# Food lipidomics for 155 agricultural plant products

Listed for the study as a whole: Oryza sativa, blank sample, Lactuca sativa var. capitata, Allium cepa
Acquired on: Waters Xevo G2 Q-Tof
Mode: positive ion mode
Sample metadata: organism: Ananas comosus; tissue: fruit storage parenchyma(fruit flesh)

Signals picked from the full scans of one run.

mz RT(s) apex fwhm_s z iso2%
139.125 764 3.8e2 4 - -
692.528 765 6.0e2 2 - -
718.527 765 3.8e2 3 - -
688.488 765 3.8e2 2 - -
195.126 765 3.5e2 1 - -
129.101 766 5.3e2 2 - -
207.158 766 3.7e2 4 - -
118.090 766 2.9e2 4 - -
712.482 766 2.8e2 1 - -
427.381 766 2.7e2 2 - -
107.070 766 5.3e2 3 - -
129.107 766 3.9e2 3 - -
719.543 766 3.3e2 1 - -
309.218 766 3.2e2 2 - -
149.026 766 4.3e2 4 - -
697.499 766 3.7e2 2 - -
183.150 766 2.8e2 4 - -
190.962 766 1.0e3 5 - -
198.165 767 4.6e2 1 - -
690.501 767 5.0e2 2 - -
392.290 767 2.8e2 2 - -
718.539 767 4.3e2 3 - -
692.505 768 3.3e2 3 - -
111.095 769 7.9e2 4 - -
171.150 769 6.2e2 3 - -
183.147 769 3.6e2 2 - -
139.123 769 2.7e2 2 - -
215.021 769 2.6e2 1 - -
114.092 769 2.8e2 2 - -
279.100 770 3.3e2 2 - -
391.286 770 3.2e2 5 - -
129.104 771 6.6e2 1 - -
151.126 772 3.8e2 2 - -
692.511 772 3.4e2 2 - -
690.493 772 2.9e2 3 - -
118.089 772 2.7e2 7 - -
125.110 772 2.9e2 3 - -
149.936 773 8.0e2 5 - -
688.491 773 5.8e2 2 1 -
171.151 773 6.7e2 4 - -
714.496 773 3.6e2 2 - -
128.108 774 4.5e2 1 - -
692.518 774 3.9e2 3 - -
688.486 775 4.0e2 2 - -
190.957 776 6.9e2 1 - -
147.937 777 6.6e2 2 - -
111.093 777 4.2e2 5 - -
391.288 777 3.0e2 3 - -
149.027 777 4.9e2 2 - -
188.960 778 9.9e2 10 - -
170.130 778 9.1e2 4 - -
111.095 778 5.0e2 4 - -
195.131 778 4.5e2 2 - -
151.125 778 3.6e2 1 - -
251.185 779 3.1e2 2 - -
170.133 779 7.3e2 3 - -
129.105 779 3.8e2 1 - -
186.047 780 4.8e2 2 - -
169.134 780 3.9e2 2 - -
207.161 780 3.2e2 2 - -
118.086 781 4.0e2 2 - -
129.102 782 2.8e2 2 - -
200.060 782 3.3e2 4 - -
188.957 783 9.1e2 2 1 -
169.137 783 3.0e2 4 - -
200.056 783 2.7e2 3 - -
144.982 786 3.9e2 4 - -
200.061 786 2.8e2 1 - -
170.132 787 4.1e2 2 - -
181.028 787 2.7e2 2 - -
108.906 789 4.8e2 2 - -
170.124 789 5.6e2 2 - -
146.982 789 3.7e2 2 - -
169.128 791 3.4e2 2 - -
186.044 791 2.9e2 3 - -
139.124 792 3.9e2 2 - -
171.149 793 8.2e2 10 - -
169.130 793 4.5e2 2 - -
190.961 794 6.5e2 2 - -
147.937 796 6.7e2 2 - -
190.958 796 6.3e2 11 - -
155.973 796 3.4e2 3 - -
171.146 798 5.5e2 4 - -
124.087 799 3.3e2 1 - -
103.956 801 2.7e2 2 - -
188.956 801 6.8e2 4 - -
103.952 801 3.6e2 2 - -
146.979 803 1.0e3 5 - -
118.089 804 3.1e2 4 - -
103.958 804 2.7e2 2 - -
149.934 804 9.6e2 5 - -
190.960 805 6.5e2 5 - -
147.936 805 5.8e2 2 - -
170.129 806 4.9e2 4 - -
197.003 807 2.7e2 5 - -
103.959 807 2.7e2 3 - -
129.101 809 2.9e2 2 - -
188.958 809 1.0e3 7 - -
197.004 810 3.2e2 3 - -
146.981 810 9.6e2 4 - -
103.956 810 4.4e2 2 - -
111.092 810 3.9e2 2 - -
200.062 811 3.4e2 1 - -
171.150 811 5.4e2 2 - -
190.957 813 8.8e2 4 - -
171.147 813 7.9e2 3 - -
103.960 813 3.2e2 2 - -
170.125 813 3.0e2 3 - -
207.163 814 5.5e2 2 - -
196.997 814 3.2e2 3 - -
113.023 815 3.5e2 2 - -
171.151 815 6.9e2 2 - -
149.934 816 6.9e2 2 - -
146.987 816 2.9e2 2 - -
188.954 816 7.7e2 3 - -
190.959 817 7.0e2 2 - -
190.955 819 8.6e2 2 - -
188.959 819 7.1e2 2 - -
207.161 819 5.2e2 3 - -
197.002 819 4.1e2 3 - -
129.104 819 3.2e2 3 - -
190.957 820 6.8e2 4 - -
103.959 820 5.1e2 1 - -
199.176 820 3.0e2 2 - -
188.959 821 8.7e2 1 - -
155.977 821 4.4e2 2 - -
129.104 821 3.3e2 3 - -
149.026 821 3.0e2 2 - -
147.934 823 7.5e2 4 - -
171.138 823 3.2e2 2 - -
207.160 824 5.7e2 2 - -
181.161 824 2.8e2 2 - -
103.959 825 3.5e2 2 - -
103.955 825 4.2e2 2 - -
111.092 825 3.4e2 2 - -
197.000 826 6.8e2 1 - -
147.933 826 6.6e2 1 - -
188.963 826 5.5e2 2 - -
171.150 827 1.0e3 4 - -
155.978 827 2.6e2 4 - -
185.112 827 2.6e2 2 - -
170.130 828 7.7e2 6 - -
129.101 829 4.3e2 1 - -
207.158 829 4.1e2 3 - -
142.128 830 3.5e2 1 - -
111.096 830 2.8e2 1 - -
147.931 832 9.6e2 9 - -
118.086 832 2.9e2 4 - -
103.956 832 2.8e2 3 - -
139.046 833 3.2e2 2 - -
197.000 833 2.8e2 2 - -
171.136 834 3.0e2 2 - -
188.961 836 5.3e2 2 - -
111.096 837 3.4e2 2 - -
197.004 838 3.8e2 1 - -
207.159 839 3.6e2 3 - -
171.149 841 8.7e2 2 - -
129.104 841 3.1e2 1 - -
188.960 842 9.3e2 9 - -
118.087 843 3.4e2 3 - -
207.161 843 3.5e2 3 - -
147.927 845 6.2e2 3 - -
197.005 845 4.0e2 3 - -
169.131 845 3.6e2 2 - -
196.999 846 4.4e2 2 - -
190.960 846 5.5e2 4 - -
190.956 848 7.2e2 3 - -
111.091 848 3.1e2 3 - -
182.988 850 3.1e2 1 - -
118.087 850 2.8e2 2 - -
170.127 851 5.7e2 2 - -
111.095 851 2.7e2 4 - -
197.004 853 3.9e2 4 - -
188.957 854 7.3e2 11 - -
170.131 855 4.7e2 1 - -
188.958 856 7.5e2 2 - -
111.090 856 3.3e2 4 - -
171.149 857 6.5e2 18 - -
197.000 857 3.5e2 2 - -
146.981 858 4.9e2 5 - -
144.984 859 8.2e2 4 - -
188.957 859 7.7e2 5 - -
170.131 860 6.2e2 3 - -
111.092 861 3.2e2 3 - -
197.001 862 3.3e2 2 - -
146.983 863 5.8e2 2 - -
122.071 863 2.7e2 2 - -
169.137 863 3.3e2 1 - -
207.163 864 2.7e2 2 - -
190.956 865 6.2e2 1 - -
170.129 865 5.4e2 3 - -
155.977 865 3.0e2 2 - -
